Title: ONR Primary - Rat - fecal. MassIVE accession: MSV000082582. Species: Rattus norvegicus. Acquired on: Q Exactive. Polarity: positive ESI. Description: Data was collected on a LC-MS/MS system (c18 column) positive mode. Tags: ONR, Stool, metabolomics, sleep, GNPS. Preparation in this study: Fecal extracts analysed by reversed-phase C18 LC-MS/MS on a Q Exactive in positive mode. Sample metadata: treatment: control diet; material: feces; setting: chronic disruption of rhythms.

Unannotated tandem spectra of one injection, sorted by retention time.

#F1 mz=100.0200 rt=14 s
# Dominant [above 60% of base peak]
82.0139
# Major [25-60%]
58.9983, 77.0086
# Minor [5-25%]
58.9538, 83.0145, 95.0190
# Trace [below 5%]
56.9653, 59.9991, 72.0447, 78.0093

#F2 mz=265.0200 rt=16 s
# Dominant [above 60% of base peak]
218.9840
# Major [25-60%]
122.0714
# Minor [5-25%]
84.9599, 98.9755, 144.0479, 158.9967, 190.9889, 200.9731, 219.9851, 232.9284

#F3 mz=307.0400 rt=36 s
# Dominant [above 60% of base peak]
207.0387
# Major [25-60%]
208.0421
# Minor [5-25%]
170.0727, 205.0421, 206.0571, 307.0401
# Trace [below 5%]
169.0652, 179.0442, 189.0279, 289.0101

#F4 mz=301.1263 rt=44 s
# Dominant [above 60% of base peak]
301.1252
# Minor [5-25%]
72.0812, 86.0964, 118.0656, 152.0703, 207.2184

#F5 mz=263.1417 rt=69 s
# Dominant [above 60% of base peak]
86.0966
# Minor [5-25%]
72.0867, 73.0723, 77.9499, 80.0665, 91.8933, 150.0583, 157.0450, 237.8431, 263.1399

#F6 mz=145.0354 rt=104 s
# Dominant [above 60% of base peak]
84.9599, 122.0194
# Minor [5-25%]
72.0813, 102.9704, 121.9664
# Trace [below 5%]
62.9297, 97.0079, 100.1128, 112.1127, 126.9557

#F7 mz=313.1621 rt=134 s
# Dominant [above 60% of base peak]
313.1590
# Minor [5-25%]
84.9600, 86.0968, 170.9698, 192.9106, 211.8247, 220.9055, 248.9010, 266.9109, 309.8234

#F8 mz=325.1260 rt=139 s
# Dominant [above 60% of base peak]
325.1238
# Minor [5-25%]
67.0030, 72.9101, 86.0968, 211.1055, 211.1661

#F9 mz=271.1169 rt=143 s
# Dominant [above 60% of base peak]
271.1169
# Minor [5-25%]
84.9600, 222.0432, 248.0238, 248.9007, 266.0336
# Trace [below 5%]
75.0265, 86.0973, 210.9218, 253.1952

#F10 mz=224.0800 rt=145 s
# Dominant [above 60% of base peak]
125.0155, 179.0625, 207.0576
# Minor [5-25%]
67.0547, 163.0313, 189.0468, 206.0735, 208.0608
# Trace [below 5%]
165.0105, 180.0659

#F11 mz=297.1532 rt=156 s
# Dominant [above 60% of base peak]
237.1213, 297.1535
# Major [25-60%]
194.1156
# Minor [5-25%]
83.0218, 232.9284, 250.9384
# Trace [below 5%]
204.9341, 271.2190, 295.0153

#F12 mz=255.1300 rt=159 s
# Dominant [above 60% of base peak]
195.0993
# Minor [5-25%]
158.9290, 196.1033, 232.9290, 237.0764, 250.9395
# Trace [below 5%]
83.0216, 93.0704, 95.0857, 121.9560

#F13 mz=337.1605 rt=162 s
# Dominant [above 60% of base peak]
337.1630
# Minor [5-25%]
154.0843, 225.1210
# Trace [below 5%]
131.1629, 222.1918, 287.7322, 302.0845

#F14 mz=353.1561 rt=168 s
# Dominant [above 60% of base peak]
353.1572
# Minor [5-25%]
81.9913, 84.0811, 90.0345, 91.0544, 173.1184, 262.1080, 307.1642, 335.1459, 340.2850

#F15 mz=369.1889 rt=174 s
# Dominant [above 60% of base peak]
369.1886
# Minor [5-25%]
72.0811, 93.9390, 126.0914, 200.0660, 226.0462, 291.7499, 351.1780
# Trace [below 5%]
88.0071, 248.9202

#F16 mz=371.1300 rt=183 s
# Dominant [above 60% of base peak]
166.0867
# Minor [5-25%]
148.0764, 167.0905, 291.1707
# Trace [below 5%]
123.8640, 189.0428, 194.0816, 225.7944, 353.2074, 353.2483

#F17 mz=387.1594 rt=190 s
# Dominant [above 60% of base peak]
180.1022
# Minor [5-25%]
166.0869, 181.1064, 305.1867
# Trace [below 5%]
95.0858, 168.1035, 244.1058, 245.1659, 262.0741, 290.1136

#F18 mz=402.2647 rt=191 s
# Dominant [above 60% of base peak]
402.2637
# Trace [below 5%]
54.9931, 57.0674, 62.0060, 68.8933, 135.1177, 160.0807, 176.9796, 340.2636, 384.2580

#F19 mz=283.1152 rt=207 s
# Dominant [above 60% of base peak]
283.1161
# Minor [5-25%]
91.9119, 107.0860, 114.1241, 133.1007, 191.8358, 195.1171, 223.0794, 223.1484, 265.1595

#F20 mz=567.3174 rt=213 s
# Dominant [above 60% of base peak]
345.1817, 442.2340, 567.3151
# Major [25-60%]
166.0862, 470.2674
# Minor [5-25%]
180.1018, 346.1853, 443.2376
# Trace [below 5%]
83.0854, 126.0915

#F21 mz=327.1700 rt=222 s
# Dominant [above 60% of base peak]
202.0839
# Major [25-60%]
148.0732
# Minor [5-25%]
291.1974, 327.1747
# Trace [below 5%]
81.0703, 119.0858, 121.1015, 149.0968, 184.0735, 203.0876

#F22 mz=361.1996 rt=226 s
# Dominant [above 60% of base peak]
319.1883
# Major [25-60%]
320.1910, 361.1995
# Trace [below 5%]
81.0701, 121.1015, 123.0809, 251.1812, 319.1512, 325.2149, 343.1895

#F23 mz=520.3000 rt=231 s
# Dominant [above 60% of base peak]
520.3040
# Minor [5-25%]
91.9119, 103.9215, 144.9438, 264.7244, 456.3112, 477.4895

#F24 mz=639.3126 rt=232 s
# Dominant [above 60% of base peak]
224.0662, 345.1553
# Major [25-60%]
212.0661, 389.1448, 514.2314
# Minor [5-25%]
346.1605, 470.2407, 515.2308
# Trace [below 5%]
337.1500, 352.1136

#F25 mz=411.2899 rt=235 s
# Dominant [above 60% of base peak]
157.1014, 411.2864
# Major [25-60%]
81.0702, 95.0856, 159.1170
# Minor [5-25%]
109.1016, 145.1015, 197.1331, 211.1486, 393.2782

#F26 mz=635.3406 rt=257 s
# Dominant [above 60% of base peak]
331.1630
# Major [25-60%]
202.0841
# Minor [5-25%]
148.0733, 204.0633, 206.0790, 327.1674, 332.1660
# Trace [below 5%]
140.0683, 203.0880, 635.3458

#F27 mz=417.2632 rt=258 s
# Dominant [above 60% of base peak]
417.2692
# Major [25-60%]
81.0703, 95.0859, 107.0857, 109.1014, 119.0858, 121.1014, 167.0707, 399.2530, 399.3266

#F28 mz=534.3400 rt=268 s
# Dominant [above 60% of base peak]
362.2331
# Minor [5-25%]
326.2136, 344.2226, 363.2365, 534.3423
# Trace [below 5%]
227.1761, 235.1998, 248.1299, 345.2254, 447.2396

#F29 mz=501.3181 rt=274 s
# Dominant [above 60% of base peak]
501.3230
# Minor [5-25%]
59.0497, 91.9125, 478.2254, 483.3113
# Trace [below 5%]
121.1013, 171.1182, 189.1262, 353.0576, 447.3008

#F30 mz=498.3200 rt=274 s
# Dominant [above 60% of base peak]
75.0266
# Major [25-60%]
92.0529, 124.0428
# Minor [5-25%]
229.1599, 317.2259, 335.2376, 426.2837, 444.2913, 462.3033, 498.3205

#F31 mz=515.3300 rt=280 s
# Dominant [above 60% of base peak]
515.3355
# Minor [5-25%]
183.0636, 220.9561, 261.2225, 496.8740, 497.3286

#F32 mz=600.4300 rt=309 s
# Dominant [above 60% of base peak]
180.1021, 181.1055
# Major [25-60%]
182.1079
# Minor [5-25%]
306.1891
# Trace [below 5%]
126.0913, 127.0946, 183.1103, 305.1867, 307.1917, 308.1947

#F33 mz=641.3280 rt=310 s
# Dominant [above 60% of base peak]
224.0661, 337.1498
# Major [25-60%]
212.0660
# Minor [5-25%]
225.0684, 315.1677, 338.1540, 349.1504

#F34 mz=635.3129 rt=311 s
# Dominant [above 60% of base peak]
349.1435
# Major [25-60%]
367.1550
# Minor [5-25%]
140.0677, 224.0593, 331.1354, 343.1417, 456.2176, 462.3243, 463.3286, 510.2263

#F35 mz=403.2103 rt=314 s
# Dominant [above 60% of base peak]
403.2050
# Minor [5-25%]
109.1013
# Trace [below 5%]
96.9320, 102.9401, 107.0856, 119.0860, 121.1015, 165.0924, 338.3939, 339.7509

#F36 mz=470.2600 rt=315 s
# Dominant [above 60% of base peak]
447.2422
# Major [25-60%]
429.2304
# Minor [5-25%]
180.1013, 448.2460
# Trace [below 5%]
80.9481, 95.0856, 109.1013, 149.0957, 171.1382, 430.2361

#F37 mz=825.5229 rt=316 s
# Dominant [above 60% of base peak]
435.2484
# Minor [5-25%]
413.2653, 436.2512
# Trace [below 5%]
67.8800, 91.9146, 168.0123, 279.2989, 518.3373, 601.1388, 653.9102

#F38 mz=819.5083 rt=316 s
# Dominant [above 60% of base peak]
447.2424
# Major [25-60%]
429.2320
# Minor [5-25%]
448.2460
# Trace [below 5%]
70.9447, 93.9690, 706.3762, 750.7927

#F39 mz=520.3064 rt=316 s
# Dominant [above 60% of base peak]
520.3063
# Trace [below 5%]
192.7796, 325.0453, 420.9353, 435.7652

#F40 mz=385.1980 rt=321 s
# Dominant [above 60% of base peak]
385.1980
# Minor [5-25%]
81.0701, 84.0809, 93.0699, 95.0856, 109.1013, 130.0863, 322.3116, 367.1886, 367.2621

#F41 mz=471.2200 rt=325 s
# Dominant [above 60% of base peak]
435.2485
# Major [25-60%]
80.9481
# Minor [5-25%]
413.2664, 436.2520, 447.2418, 465.2546
# Trace [below 5%]
165.0905, 429.2333, 448.2470, 466.2580

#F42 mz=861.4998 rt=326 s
# Dominant [above 60% of base peak]
435.2480
# Major [25-60%]
80.9480, 471.2268
# Minor [5-25%]
413.2679, 436.2520, 475.7844
# Trace [below 5%]
368.1987, 443.3609, 757.0409, 797.2209

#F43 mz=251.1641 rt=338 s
# Dominant [above 60% of base peak]
57.0704, 195.1020, 251.1619
# Minor [5-25%]
71.0859, 81.0701, 95.0856, 99.0809, 109.1015, 135.1172, 139.0392

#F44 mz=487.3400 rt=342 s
# Dominant [above 60% of base peak]
487.3467
# Trace [below 5%]
79.0475, 91.9126, 95.0858, 217.8372, 436.3372

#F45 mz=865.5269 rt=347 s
# Dominant [above 60% of base peak]
80.9481, 82.9452
# Major [25-60%]
473.2416
# Minor [5-25%]
413.2681, 435.2522, 436.2520, 437.2628, 474.2436, 475.2382
# Trace [below 5%]
168.0594

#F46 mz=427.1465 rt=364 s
# Dominant [above 60% of base peak]
149.0964, 359.1600
# Minor [5-25%]
360.1639
# Trace [below 5%]
81.0705, 95.0859, 109.1016, 121.1018, 149.1329, 189.1284, 427.1491

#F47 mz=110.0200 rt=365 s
# Dominant [above 60% of base peak]
87.0042
# Minor [5-25%]
67.0547, 77.9990, 88.0045, 96.0095, 97.0098
# Trace [below 5%]
72.9376, 81.0702, 86.0064, 90.9479

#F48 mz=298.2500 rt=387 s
# Dominant [above 60% of base peak]
298.2531
# Minor [5-25%]
145.1013, 253.1951
# Trace [below 5%]
71.0504

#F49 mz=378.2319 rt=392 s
# Dominant [above 60% of base peak]
337.2055
# Major [25-60%]
319.1947, 355.2167
# Minor [5-25%]
243.0906, 338.2092
# Trace [below 5%]
128.9849, 261.1021, 319.2297, 356.2193, 378.2321

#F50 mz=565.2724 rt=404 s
# Dominant [above 60% of base peak]
429.2982
# Major [25-60%]
158.9644
# Minor [5-25%]
64.9779, 430.3016
# Trace [below 5%]
79.1115, 310.3104, 311.2005, 354.9993, 447.3105

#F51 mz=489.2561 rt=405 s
# Dominant [above 60% of base peak]
82.9452, 421.2689
# Major [25-60%]
80.9481, 90.9768
# Minor [5-25%]
422.2744, 489.2569
# Trace [below 5%]
160.8022, 179.8920, 263.8851, 342.9195

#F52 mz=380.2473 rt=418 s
# Dominant [above 60% of base peak]
339.2209
# Major [25-60%]
321.2094, 357.2313
# Minor [5-25%]
340.2244
# Trace [below 5%]
80.9479, 140.9276, 160.1501, 189.0056, 203.0204, 339.1809

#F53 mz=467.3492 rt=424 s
# Dominant [above 60% of base peak]
367.2629
# Minor [5-25%]
64.9778, 123.0426, 157.0082, 161.9002, 182.1586, 194.9367, 255.0896, 262.9254, 389.3631

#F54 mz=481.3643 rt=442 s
# Dominant [above 60% of base peak]
481.3701
# Minor [5-25%]
191.1041
# Trace [below 5%]
80.9486, 150.9210, 220.2642, 221.1433, 247.2965, 313.2505, 329.2460

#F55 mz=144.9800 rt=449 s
# Dominant [above 60% of base peak]
121.9663
# Minor [5-25%]
62.9295, 103.9557, 144.9824
# Trace [below 5%]
122.9703

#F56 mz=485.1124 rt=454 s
# Dominant [above 60% of base peak]
485.1128
# Trace [below 5%]
64.9780, 177.2054, 187.0371, 229.1630, 306.8624, 321.2771, 322.8088, 362.3701, 421.1588

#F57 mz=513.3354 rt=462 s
# Dominant [above 60% of base peak]
513.3391
# Major [25-60%]
179.1052, 361.2194
# Minor [5-25%]
91.9894, 156.0325, 173.0364, 344.1824, 378.3900, 413.6888, 471.3493

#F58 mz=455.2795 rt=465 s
# Dominant [above 60% of base peak]
197.0810
# Minor [5-25%]
93.0703, 141.0737, 237.1127
# Trace [below 5%]
91.9101, 95.0857, 121.1010, 147.1173, 183.0652, 198.0849

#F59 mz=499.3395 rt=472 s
# Dominant [above 60% of base peak]
499.3387
# Minor [5-25%]
90.9768, 158.9640, 226.9518
# Trace [below 5%]
64.9780, 91.9633, 114.1443, 200.2329, 231.0699, 292.8447

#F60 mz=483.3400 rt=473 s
# Dominant [above 60% of base peak]
383.2923, 483.3383
# Minor [5-25%]
384.2964
# Trace [below 5%]
59.9764, 90.9767, 111.0978, 115.0505, 278.8954, 399.0753, 465.3333

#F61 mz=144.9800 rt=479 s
# Dominant [above 60% of base peak]
121.9663
# Minor [5-25%]
62.9295, 103.9557, 144.9823
# Trace [below 5%]
100.1123

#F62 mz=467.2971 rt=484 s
# Dominant [above 60% of base peak]
467.2952
# Minor [5-25%]
77.8871, 84.9845, 204.9055, 304.2184, 335.0540, 373.0207, 378.4400
# Trace [below 5%]
54.9863

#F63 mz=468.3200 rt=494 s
# Dominant [above 60% of base peak]
468.3204
# Minor [5-25%]
172.0499, 319.2607
# Trace [below 5%]
75.8765, 184.8880, 187.0372, 189.9950, 205.7825, 213.0887, 349.4333

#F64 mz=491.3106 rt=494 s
# Dominant [above 60% of base peak]
491.3121
# Major [25-60%]
341.2436
# Trace [below 5%]
82.9447, 90.9766, 91.9119, 141.0737, 170.8085, 396.9695

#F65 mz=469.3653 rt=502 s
# Dominant [above 60% of base peak]
469.3705
# Minor [5-25%]
187.0374
# Trace [below 5%]
130.0227, 201.0764, 244.0167

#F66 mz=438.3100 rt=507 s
# Dominant [above 60% of base peak]
438.3112
# Major [25-60%]
289.2507
# Minor [5-25%]
58.9930, 184.8897, 237.1954, 237.2235, 293.2478

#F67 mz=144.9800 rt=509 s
# Dominant [above 60% of base peak]
121.9662
# Minor [5-25%]
62.9295, 103.9556, 144.9823
# Trace [below 5%]
80.9396, 122.9701

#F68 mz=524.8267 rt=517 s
# Dominant [above 60% of base peak]
184.8890, 252.8762
# Major [25-60%]
320.8643
# Minor [5-25%]
181.1250, 220.8049, 253.8774, 265.0195, 299.8903

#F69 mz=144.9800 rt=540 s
# Dominant [above 60% of base peak]
121.9663
# Minor [5-25%]
62.9295, 103.9557, 144.9824
# Trace [below 5%]
80.9396, 122.9703

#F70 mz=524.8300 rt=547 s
# Dominant [above 60% of base peak]
184.8894
# Major [25-60%]
252.8770, 320.8639
# Minor [5-25%]
214.1587, 303.7756, 313.0380, 384.8897, 437.3726, 452.6793, 504.4601

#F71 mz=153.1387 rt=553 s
# Dominant [above 60% of base peak]
153.1387
# Major [25-60%]
89.0021
# Minor [5-25%]
88.0044, 97.0097, 98.0074, 100.0139
# Trace [below 5%]
90.0009, 115.9641, 117.9596, 140.9761

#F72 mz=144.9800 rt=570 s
# Dominant [above 60% of base peak]
121.9663
# Minor [5-25%]
62.9295, 103.9556, 144.9823
# Trace [below 5%]
122.9695

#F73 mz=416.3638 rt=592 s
# Dominant [above 60% of base peak]
151.0755
# Major [25-60%]
191.1068, 416.3661
# Minor [5-25%]
150.0676, 152.0819, 177.0921, 245.7464
# Trace [below 5%]
85.9868, 130.8355, 150.9837

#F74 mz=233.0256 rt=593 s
# Dominant [above 60% of base peak]
104.0084
# Major [25-60%]
87.9771, 147.0141
# Minor [5-25%]
62.0571, 91.9126
# Trace [below 5%]
55.9161

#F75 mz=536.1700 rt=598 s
# Dominant [above 60% of base peak]
299.0616
# Major [25-60%]
167.0557
# Minor [5-25%]
73.0472, 91.0575, 149.0450, 195.9707, 239.0947, 281.0515, 300.0625, 344.9771

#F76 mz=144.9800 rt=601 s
# Dominant [above 60% of base peak]
121.9662
# Minor [5-25%]
62.9295, 103.9556, 144.9822
# Trace [below 5%]
122.9704

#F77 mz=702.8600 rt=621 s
# Dominant [above 60% of base peak]
158.9645, 226.9515
# Major [25-60%]
90.9767
# Minor [5-25%]
135.1254
# Trace [below 5%]
362.9281, 393.7892

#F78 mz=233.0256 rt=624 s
# Dominant [above 60% of base peak]
104.0082
# Major [25-60%]
87.9771, 147.0145
# Minor [5-25%]
51.0725, 91.9148, 105.0034, 174.1281

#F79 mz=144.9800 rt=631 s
# Dominant [above 60% of base peak]
121.9663
# Minor [5-25%]
62.9295, 103.9556, 144.9824
# Trace [below 5%]
122.9701, 131.9619

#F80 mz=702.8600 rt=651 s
# Dominant [above 60% of base peak]
90.9767, 226.9524
# Major [25-60%]
158.9639
# Minor [5-25%]
362.9271
# Trace [below 5%]
74.0146, 308.7934, 336.8576

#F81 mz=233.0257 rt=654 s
# Dominant [above 60% of base peak]
104.0083
# Major [25-60%]
87.9770
# Minor [5-25%]
53.8931, 61.0010, 62.9824, 105.0040, 147.0143, 174.1296
# Trace [below 5%]
54.0744

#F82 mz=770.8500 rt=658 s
# Dominant [above 60% of base peak]
90.9768, 158.9641, 226.9514
# Minor [5-25%]
94.8933, 194.9149, 274.9359, 362.9257, 581.8290, 755.5849, 765.1214

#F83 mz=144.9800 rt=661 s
# Dominant [above 60% of base peak]
121.9663
# Minor [5-25%]
62.9295, 103.9557, 144.9823
# Trace [below 5%]
80.9396, 122.9702

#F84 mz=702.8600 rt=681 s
# Dominant [above 60% of base peak]
158.9641, 226.9518
# Major [25-60%]
90.9766
# Minor [5-25%]
411.2262
# Trace [below 5%]
67.9799, 87.9563, 177.0203

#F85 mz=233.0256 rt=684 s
# Dominant [above 60% of base peak]
104.0084
# Major [25-60%]
87.9771
# Minor [5-25%]
147.0144
# Trace [below 5%]
65.9421, 112.8710

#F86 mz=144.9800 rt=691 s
# Dominant [above 60% of base peak]
121.9663
# Minor [5-25%]
62.9295, 103.9556, 144.9823
# Trace [below 5%]
122.9698

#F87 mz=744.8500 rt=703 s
# Dominant [above 60% of base peak]
200.9523
# Major [25-60%]
64.9779, 336.9282
# Minor [5-25%]
96.1198, 126.9472, 434.8886, 546.4130, 572.2662, 734.7833

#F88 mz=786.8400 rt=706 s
# Dominant [above 60% of base peak]
174.9532
# Major [25-60%]
64.9779, 200.9524, 242.9413, 310.9275
# Minor [5-25%]
90.9767, 158.9645, 378.9156
# Trace [below 5%]
91.9107, 226.9523

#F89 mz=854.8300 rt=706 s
# Dominant [above 60% of base peak]
174.9532
# Major [25-60%]
64.9778, 200.9526, 310.9277
# Minor [5-25%]
90.9769, 158.9645, 226.9518, 242.9407, 378.9153
# Trace [below 5%]
446.9050

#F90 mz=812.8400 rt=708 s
# Dominant [above 60% of base peak]
200.9523
# Major [25-60%]
64.9778
# Minor [5-25%]
90.9767, 158.9644, 226.9519, 336.9274, 404.9157
# Trace [below 5%]
91.9129, 622.0437, 662.4244

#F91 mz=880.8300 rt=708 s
# Dominant [above 60% of base peak]
200.9523
# Major [25-60%]
64.9778
# Minor [5-25%]
90.9768, 158.9644, 226.9520, 336.9273, 404.9154
# Trace [below 5%]
236.2176, 472.9030, 643.8494

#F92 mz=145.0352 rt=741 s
# Dominant [above 60% of base peak]
122.0194
# Major [25-60%]
84.9599, 121.9663
# Minor [5-25%]
62.9296, 97.0077, 103.9559, 126.9559
# Trace [below 5%]
78.9973, 102.9706, 104.0085
